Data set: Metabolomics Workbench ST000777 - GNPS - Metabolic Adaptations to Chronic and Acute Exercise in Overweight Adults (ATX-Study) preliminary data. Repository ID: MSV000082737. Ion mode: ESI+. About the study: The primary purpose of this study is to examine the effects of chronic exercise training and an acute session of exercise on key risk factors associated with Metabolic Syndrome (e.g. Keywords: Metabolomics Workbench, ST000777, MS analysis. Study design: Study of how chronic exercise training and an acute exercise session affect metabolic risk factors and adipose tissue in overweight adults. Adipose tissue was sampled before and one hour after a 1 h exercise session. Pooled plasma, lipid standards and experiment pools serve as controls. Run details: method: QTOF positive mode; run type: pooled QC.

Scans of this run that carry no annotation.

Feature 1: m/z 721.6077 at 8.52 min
<m_z>721.6064 59.0639 580.5362 451.2221 321.2021 580.5533 580.5034 661.4955 579.5330</m_z>
<relInt>999 123 36 36 17 13 8 5 5</relInt>

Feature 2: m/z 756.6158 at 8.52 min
<m_z>756.6046 738.6468 671.6224 671.5544 435.3529 739.5781 523.4458 597.4976 495.4507 409.3267 407.3148 184.0627 623.5197 461.3565 459.3246 459.3440 737.6497 551.5078 315.2736 495.4226 485.3585 457.3449</m_z>
<relInt>999 256 157 130 124 74 70 50 46 42 40 35 34 33 33 33 33 32 24 23 23 22</relInt>

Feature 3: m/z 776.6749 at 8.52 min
<m_z>776.6671 88.1132 716.4601 184.0710 715.4660 741.5873 407.3175 88.0799 446.2022 545.4554 517.4360 759.5911 198.0881 575.4933 759.6241 716.4158 601.5181 591.3447 575.4611 100.1136 517.4199 445.1961</m_z>
<relInt>999 215 111 25 22 17 16 16 15 13 9 9 9 8 7 7 6 6 6 6 6 5</relInt>

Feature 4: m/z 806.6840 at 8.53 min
<m_z>806.6859 589.4869 533.4209 493.4269 509.4117 547.4597 789.6689 721.4772 743.4635 617.5013 519.4467 561.4538 746.5953 591.4994 507.3928 495.4493 685.5363 575.5074 507.4095 549.4970 746.6207 617.5309</m_z>
<relInt>999 254 125 123 115 107 88 87 86 82 78 78 77 68 66 64 60 45 42 40 39 32</relInt>

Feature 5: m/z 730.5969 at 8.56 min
<m_z>547.4735 713.5765 547.4937 448.3830 383.3147 570.3876 485.3644 133.0986 409.3331 269.2165 123.1200</m_z>
<relInt>999 362 238 191 133 108 75 52 46 37 25</relInt>

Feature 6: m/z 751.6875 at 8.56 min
<m_z>88.1134 361.2330 89.1154 550.4766 691.5203 538.5077 440.3736</m_z>
<relInt>999 248 211 184 69 61 37</relInt>

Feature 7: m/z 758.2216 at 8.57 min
<m_z>758.2195 281.0506 503.1050 341.0174 429.0906 355.0672 415.0349 221.0831 207.0314 295.0994 147.0649 326.9692 266.9969 741.2186 400.9921 563.0758 475.0204</m_z>
<relInt>999 147 107 72 71 50 50 30 20 19 16 13 11 9 7 7 5</relInt>

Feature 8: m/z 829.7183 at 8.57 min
<m_z>184.0715 688.6355 769.5561 88.1129 769.5262 742.5784 769.5904 742.4534 514.3543 578.5098</m_z>
<relInt>999 227 152 89 84 83 68 50 41 29</relInt>

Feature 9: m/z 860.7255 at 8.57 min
<m_z>860.7241 825.7004 571.4774 800.4396 545.4593 547.4778 604.4624 800.5723 632.4860 843.6743 563.4230 599.4957 843.7215 606.4906 573.4888 571.5048 741.5902 603.4496 807.6654 778.6543 569.4459 550.4858</m_z>
<relInt>999 856 215 145 136 123 103 97 86 83 81 64 55 47 46 46 41 37 32 32 27 27</relInt>

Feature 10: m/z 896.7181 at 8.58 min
<m_z>878.7126 711.6289 613.4781 197.0806</m_z>
<relInt>999 674 209 118</relInt>

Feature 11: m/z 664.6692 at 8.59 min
<m_z>664.6664 629.5397 552.3448 496.2823 608.3951 647.6470 495.2612 646.6291 552.3196 59.0630 647.5491 384.1448 647.4351 577.4211 464.3527 439.2152 647.6757 646.5663 608.3696 563.3916 496.2640 440.1904</m_z>
<relInt>999 642 285 173 154 149 130 129 110 102 99 92 79 75 50 49 40 40 37 37 35 33</relInt>

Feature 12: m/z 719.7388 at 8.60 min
<m_z>719.7362 88.1132 632.5939 632.6274 614.6334 184.0701 702.6105 398.3345 397.3379 185.0758 266.2803 604.5236</m_z>
<relInt>999 348 76 75 46 36 27 20 20 14 11 8</relInt>

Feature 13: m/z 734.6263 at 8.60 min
<m_z>734.6182 436.3441 601.5078 437.3552 717.5832 519.4356 439.3701 600.4976 517.4082 490.4070 518.4184 435.3417 435.3614 184.0701 264.2516 438.3696 102.1303 184.0820 633.6166 609.2454 599.4988</m_z>
<relInt>999 191 142 92 69 58 44 41 26 25 19 18 18 15 14 12 11 8 7 7 7</relInt>

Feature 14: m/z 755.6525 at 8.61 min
<m_z>737.6428 755.6493 673.5554 365.1417 709.6391 719.6169 677.6191 454.3698 673.5331 670.6075 375.3351 709.6710 705.6423 670.6271</m_z>
<relInt>999 505 80 74 62 52 50 45 30 25 22 21 21 20</relInt>

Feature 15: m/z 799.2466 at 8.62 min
<m_z>799.2481 526.3978 578.5323 525.4073 391.2920 83.0877 59.0642</m_z>
<relInt>999 148 117 74 48 44 31</relInt>

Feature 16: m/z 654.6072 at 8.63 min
<m_z>654.6118 619.5622 353.3015 339.2943 341.2948 383.3135 355.3283 355.3097 355.3166 237.2225 409.3229 381.2944 339.3223 313.2836 102.1326 549.5109 521.4543</m_z>
<relInt>999 375 111 84 50 48 43 38 33 28 28 18 17 16 14 11 10</relInt>

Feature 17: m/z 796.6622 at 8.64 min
<m_z>796.6625 523.3995 497.3868 577.5234 540.4543 747.6163 779.5133 558.4621 738.5611 711.5289 779.6512 662.5446 491.3808 747.5895 277.2251 711.5637 701.2639 530.4317 495.3597 495.3833 491.3658 779.5941</m_z>
<relInt>999 394 192 189 44 43 35 34 34 32 27 23 20 16 15 14 13 12 11 11 11 11</relInt>

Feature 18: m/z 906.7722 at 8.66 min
<m_z>906.7667 871.7369 615.4963 577.5174 589.4791 889.7390 747.6151 633.5084 575.5057 277.2180 591.4968 607.4779 491.3885 491.3621 853.7188 888.7684 88.1140 607.5022 853.7472 597.4990 493.3786 492.3715</m_z>
<relInt>999 246 233 122 118 104 100 84 58 36 33 24 23 20 19 18 16 16 14 12 12 12</relInt>

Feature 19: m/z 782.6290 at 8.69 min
<m_z>537.4483 565.4797 509.4261 184.0748 599.5013 495.4431 467.4026 593.5248 523.4689 577.5146 765.6415 765.5819 461.3726 700.5333 723.4868 485.3647 765.6852 537.4709 597.4740 437.3790 649.5380 337.2840</m_z>
<relInt>999 951 570 386 347 338 303 299 287 274 186 170 169 162 126 125 113 102 93 92 89 80</relInt>

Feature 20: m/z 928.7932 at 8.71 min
<m_z>629.4760 631.4926 601.5176 911.7333 293.2101 893.7191 655.4875 893.6464 613.4772 611.4672 88.1118 877.7335 275.2037 603.5023</m_z>
<relInt>999 808 599 306 181 130 40 38 36 26 25 24 24 20</relInt>

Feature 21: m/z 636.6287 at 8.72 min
<m_z>618.6224 636.6343 250.2522 264.2670 600.6090 601.5107 268.2663 337.2705 588.6140 88.1122 337.2887</m_z>
<relInt>999 529 430 260 242 217 102 77 76 44 38</relInt>

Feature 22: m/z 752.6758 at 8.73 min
<m_z>752.6755 88.1135 521.4517 493.4294 577.5224 549.4901 717.5977 735.4981 88.0782</m_z>
<relInt>999 381 76 51 37 22 16 9 8</relInt>

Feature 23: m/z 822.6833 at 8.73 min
<m_z>822.6827 603.5338 521.3893 523.3898 773.6193 523.4132 521.3552 525.4152 804.6870 737.5646 535.4709 603.5632 549.4622 688.5672 163.1486 577.5326 523.4482 125.0982 185.1169 549.3870 549.4399 549.4813</m_z>
<relInt>999 220 141 93 83 64 51 46 42 41 35 27 26 20 19 18 17 13 10 9 9 9</relInt>

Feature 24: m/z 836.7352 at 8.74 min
<m_z>801.6949 836.7258 547.4712 521.4567 601.5175 519.4373 573.4861 819.7083 575.4966 545.4533 549.4882 783.6893 591.4930 563.4414 577.5241 783.6600 603.5207 537.4356 619.5368</m_z>
<relInt>999 951 579 466 317 292 277 242 164 147 100 46 36 35 34 31 29 28 20</relInt>

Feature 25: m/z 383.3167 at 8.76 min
<m_z>383.3123 323.0005 262.9582 88.1161 322.9815</m_z>
<relInt>999 213 153 67 42</relInt>

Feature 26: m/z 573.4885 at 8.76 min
<m_z>573.4832 500.4491 59.0647</m_z>
<relInt>999 47 22</relInt>

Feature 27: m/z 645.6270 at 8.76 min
<m_z>645.6263 572.5504 459.2863 572.5263 177.1002 460.2669 133.0851 123.1156</m_z>
<relInt>999 77 76 56 55 50 20 20</relInt>

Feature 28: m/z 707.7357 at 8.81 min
<m_z>707.7333 524.4767 88.1135 620.6352 672.5845 410.3440 434.3293 465.3954 523.4545 317.2128 687.5344 321.2223 462.3693 433.3130 630.5565 578.5141 131.0860 491.4206 468.4025 467.4163 409.3439 523.4723</m_z>
<relInt>999 383 268 129 90 88 72 62 59 51 45 41 37 30 29 28 26 26 25 25 23 20</relInt>

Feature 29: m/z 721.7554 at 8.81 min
<m_z>580.5342 520.4475 424.3527 721.7621 423.3496 102.1284 451.2213 504.4137 602.5099 602.5309 548.4801 704.5881 616.5492 436.3569 408.3279 686.5715 421.3261 407.3154 519.4401 588.4876 422.3272 522.4517</m_z>
<relInt>999 904 750 526 498 394 370 361 313 313 218 216 212 194 188 183 167 164 157 155 143 133</relInt>

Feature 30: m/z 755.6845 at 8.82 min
<m_z>755.6897 88.1127 89.1162 578.5195 687.5722 482.3873 737.6069 720.6059 673.5804 90.1203 720.5775 580.5545 468.4040</m_z>
<relInt>999 315 136 84 61 38 31 31 30 25 16 14 13</relInt>

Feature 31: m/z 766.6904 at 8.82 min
<m_z>766.6865 102.1281 577.5194 100.1147 581.5417 184.0722 579.5415 101.1082 383.3107 493.3969 409.3331 706.5016 60.0842 101.1200 625.5134 581.5230 580.5316</m_z>
<relInt>999 389 38 38 30 28 18 17 16 16 14 12 12 12 9 8 8</relInt>

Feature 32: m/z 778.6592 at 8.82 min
<m_z>88.1138 743.6130 519.4383 547.4743 575.5038 473.3229 577.5159 761.6318 221.0491 425.3268 551.5034 575.5253 725.6142 549.4976 409.3384 521.4521 493.4188 760.6262</m_z>
<relInt>999 378 261 195 116 113 98 77 74 70 62 57 54 41 39 31 20 20</relInt>

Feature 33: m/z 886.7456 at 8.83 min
<m_z>886.7371 851.7045 589.4837 599.4981 573.4897 869.7188 601.5194 571.4742 575.5051 615.5013 613.4744 833.7054 547.4734 587.4659 591.4841 569.4642 614.4823 869.7548 569.4365 595.4671 767.6138 597.4784</m_z>
<relInt>999 515 127 108 76 74 72 60 48 42 42 37 34 32 28 28 25 21 19 18 17 15</relInt>

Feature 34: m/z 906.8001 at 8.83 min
<m_z>577.5229 871.7386 747.6116 615.4921 589.4789 467.3763 889.7398 615.5113 533.4142 607.4674 633.4925 493.3892 589.5098 575.5018 507.4046 871.7791 632.4862 88.1142 313.2734 606.4698 771.6312 853.7341</m_z>
<relInt>999 892 679 663 662 659 506 492 417 395 330 316 279 236 229 226 206 194 187 162 152 144</relInt>

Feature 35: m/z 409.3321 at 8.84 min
<m_z>409.3314 149.0255 392.2911 265.1339</m_z>
<relInt>999 366 250 26</relInt>

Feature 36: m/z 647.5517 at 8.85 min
<m_z>647.5599 612.5910 291.1133 612.6151 360.3619 441.2859</m_z>
<relInt>999 186 81 38 23 6</relInt>

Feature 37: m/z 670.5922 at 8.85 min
<m_z>670.5925 453.3928 397.3313 425.3616 481.4271 411.3467 537.4897 467.4032 439.3792 635.5881 509.4716 565.5073 523.4714 383.3260 635.6141 495.4295 341.3021 197.1898 155.1427 211.2120 183.1763 340.2934</m_z>
<relInt>999 389 236 192 172 170 160 112 83 61 50 38 33 31 30 29 18 16 15 14 13 12</relInt>

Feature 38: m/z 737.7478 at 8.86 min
<m_z>737.7498 88.1132 579.5301 650.6282 632.6367 702.5863 439.3687 520.4296 438.3510 576.4958 264.2625 603.5167 431.2758 440.3730 632.6119 438.3762 547.4512 521.4330 493.4128 702.5635 437.3587 179.9975</m_z>
<relInt>999 254 162 140 140 135 94 76 63 62 59 57 52 51 50 42 39 38 37 35 35 31</relInt>

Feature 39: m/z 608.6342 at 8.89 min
<m_z>608.6299 590.6240 268.2995 340.3555 286.3101 324.3244 590.5894 286.2967 591.6041</m_z>
<relInt>999 318 259 58 40 16 11 10 7</relInt>

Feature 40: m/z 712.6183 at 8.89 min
<m_z>712.6207 579.5287 412.3454 438.3607 411.3306 414.3560 578.5102 436.3387 437.3521 607.5487 439.3556 415.3622 415.3382 264.2298 413.3546 524.4856 410.3264 263.2396 410.3478 59.0628</m_z>
<relInt>999 222 143 119 116 115 93 76 57 50 47 46 42 37 28 21 18 15 9 7</relInt>

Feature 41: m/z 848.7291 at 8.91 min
<m_z>848.7299 813.6888 575.5102 551.4627 575.4617 831.6769 575.4153 549.4760 88.1133 831.7039 663.6149 589.4860 761.5919 577.4993 561.4859 549.4932 573.4901 723.3472 714.5880 789.5727 563.4977 601.5376</m_z>
<relInt>999 120 80 76 57 56 48 47 45 43 38 38 36 36 35 35 31 30 30 26 24 23</relInt>

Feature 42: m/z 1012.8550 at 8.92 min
<m_z>1012.8474 445.3667 429.3755 463.3718 505.3880 952.7010 289.2921 88.1135 952.5704 403.3532 839.6681 102.1274 713.5942 427.3535 925.7631 463.4020 796.6181 437.3668 687.4810 139.0728 305.2140 100.1123</m_z>
<relInt>999 234 114 40 21 17 17 16 14 13 13 12 12 11 10 10 9 9 9 8 8 7</relInt>

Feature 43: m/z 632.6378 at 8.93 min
<m_z>632.6419 264.2682 293.2127 294.2101 252.2727 614.6287 107.0900 333.2341 294.2227 71.0857 275.1966</m_z>
<relInt>999 729 496 295 195 183 68 60 56 28 27</relInt>

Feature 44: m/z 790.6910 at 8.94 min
<m_z>790.6841 605.5485 100.1117 184.0716 589.5000 74.0977 730.4647 575.5200 464.3877 730.4291 83.0851</m_z>
<relInt>999 227 89 53 48 29 26 21 19 12 11</relInt>

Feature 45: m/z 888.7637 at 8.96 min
<m_z>853.7253 888.7581 573.4846 599.5006 575.5021 597.4861 571.4699 601.5172 871.7330 591.4965 835.7150 589.4825 590.4848 261.2192</m_z>
<relInt>999 799 179 145 144 103 96 96 84 62 54 41 33 24</relInt>

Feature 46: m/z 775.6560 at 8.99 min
<m_z>775.6488 715.4554 445.2044 59.0622 690.5693 569.4548 690.6018 758.6052 569.4257 429.3791</m_z>
<relInt>999 418 114 62 29 26 18 11 10 9</relInt>

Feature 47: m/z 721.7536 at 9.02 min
<m_z>721.7542 88.1138 580.5301 634.6500 451.2224 686.6157 266.2818 622.6366 616.6342 704.5966 423.3744 397.2778 703.6940 538.4934 616.5360 537.5081 282.3121 686.5822 686.6412 634.6755 606.5510 579.5367</m_z>
<relInt>999 310 236 141 60 40 38 35 35 32 29 28 27 26 25 19 17 16 16 15 15 15</relInt>

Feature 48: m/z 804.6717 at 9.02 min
<m_z>575.5064 414.2681 413.2661 601.5175 521.4537 547.4648 787.6390 88.1142 493.4294 549.4828 530.3845 573.5037 507.4098 550.4913 603.5281 573.4711 184.0727 545.4429 491.4045 339.2983 100.1151 576.5057</m_z>
<relInt>999 628 565 455 439 372 367 341 332 307 280 179 168 153 138 134 114 87 83 69 56 45</relInt>

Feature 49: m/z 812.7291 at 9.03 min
<m_z>523.4691 812.7211 521.4573 795.7109 549.4856 777.6998 727.5838 551.4966 566.4805 490.3950 517.4219 524.4705 795.6262 491.4014 597.4808 538.4541 539.4627 567.4973 625.5056 495.4378 601.5098 623.4963</m_z>
<relInt>999 769 703 289 284 240 178 131 96 90 89 88 84 80 79 77 75 67 63 61 53 48</relInt>

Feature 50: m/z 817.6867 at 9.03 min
<m_z>817.6944 589.4786 561.4427 523.4708 561.4689 277.2182 100.1131 757.5947 184.0711 721.4562 523.4916 545.4495 179.1436</m_z>
<relInt>999 61 34 24 22 20 19 17 13 12 10 7 6</relInt>

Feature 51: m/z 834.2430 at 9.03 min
<m_z>834.2361 817.6895 357.0676 356.0727 561.4579 281.0511 355.0677 505.1010 283.0476 799.6566 523.4592 207.0328 817.2438 549.4807 266.9953 577.5106 575.5037 535.4315 799.6874 282.0395 223.0853 221.0840</m_z>
<relInt>999 175 102 84 81 74 72 65 46 45 40 33 33 30 28 28 28 27 24 24 22 21</relInt>

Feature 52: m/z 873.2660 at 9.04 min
<m_z>855.6929 855.7245 855.7652 601.5142 599.4669 837.7195 575.4699 575.5158 715.5939 856.6661 856.7495</m_z>
<relInt>999 360 360 201 201 149 148 148 110 90 60</relInt>

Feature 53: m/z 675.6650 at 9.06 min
<m_z>640.6265 360.3506 675.6612 658.6373</m_z>
<relInt>999 218 110 27</relInt>

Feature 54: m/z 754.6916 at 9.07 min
<m_z>754.6870 88.1136 523.4709 719.5959 495.4387 455.3522 481.3730</m_z>
<relInt>999 440 67 32 28 14 10</relInt>

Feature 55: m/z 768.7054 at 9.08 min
<m_z>768.6996 102.1279 579.5240 184.0739 100.1157 488.3977 627.5236 467.4111 495.4357 439.3778 495.3985 686.6392 60.0856 470.4110 101.1172 653.5563</m_z>
<relInt>999 305 31 30 23 21 13 13 12 11 10 9 8 8 7 7</relInt>

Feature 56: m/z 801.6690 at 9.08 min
<m_z>801.6682 716.5874 184.0716 765.5686 545.3685 59.0618 741.6378 595.4611 716.5574 784.6407 595.4828 523.3694 229.1224 741.5483 467.4128 741.4918 313.2655</m_z>
<relInt>999 167 75 65 47 43 36 33 31 28 24 23 20 18 14 14 12</relInt>

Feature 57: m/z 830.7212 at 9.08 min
<m_z>830.7157 601.5143 519.4420 573.4870 813.6539 599.4975 88.1142 812.7204 521.4655 575.4969 547.4686 602.5215 500.4424 795.6574 574.4844 769.5246 571.4655 601.4833 576.4970 285.2336 813.6767 545.4675</m_z>
<relInt>999 107 103 85 56 47 41 37 35 35 34 33 24 21 20 18 16 15 14 12 12 11</relInt>

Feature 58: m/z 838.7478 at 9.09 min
<m_z>838.7387 549.4857 547.4688 523.4705 575.5004 521.4539 803.7074 821.7233 551.4993 565.4749 577.5173 778.6009 593.5054 761.5081 564.4647 773.5452 550.4852 592.4934 621.5346 778.5656 538.4529 620.5364</m_z>
<relInt>999 686 483 453 273 268 176 167 154 124 112 79 76 65 63 58 57 55 45 34 33 32</relInt>

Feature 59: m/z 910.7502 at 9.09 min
<m_z>893.7475 619.5231 577.5159 593.5136 875.7672 613.4791 599.5016 637.5354 615.4947 601.5199 597.4954 611.4708 589.4734 857.7429 611.5272 339.2934 591.4963 857.7756 850.5802 313.2746 875.6995 575.5101</m_z>
<relInt>999 987 520 391 354 305 229 224 175 172 89 81 79 73 62 61 61 58 58 56 49 48</relInt>

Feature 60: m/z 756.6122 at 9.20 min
<m_z>756.6080 696.5866 337.2416 397.2900 551.4938 636.5266 338.2333 636.5397 754.1853 398.3022</m_z>
<relInt>999 327 253 37 11 10 9 9 8 8</relInt>

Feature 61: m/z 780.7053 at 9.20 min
<m_z>780.6966 577.5161 88.1130 523.4700 549.4828 745.6199 495.4391 603.5314 763.6417 507.4042 640.6257 521.4491</m_z>
<relInt>999 623 220 107 85 45 34 32 29 26 22 20</relInt>

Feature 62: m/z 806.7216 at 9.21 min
<m_z>806.7148 575.5018 88.1136 547.4706 603.5313 549.4885 789.6562 533.4176 577.5170</m_z>
<relInt>999 612 330 127 39 28 18 17 17</relInt>

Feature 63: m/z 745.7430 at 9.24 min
<m_z>745.7354 88.1135 545.4505 727.6436 463.3744 465.4001 741.5914 88.0792 352.2317 519.4527 727.6077 573.4924 545.4654 184.0750 575.5138 573.4772</m_z>
<relInt>999 647 108 91 73 59 58 40 40 39 34 30 30 22 20 20</relInt>
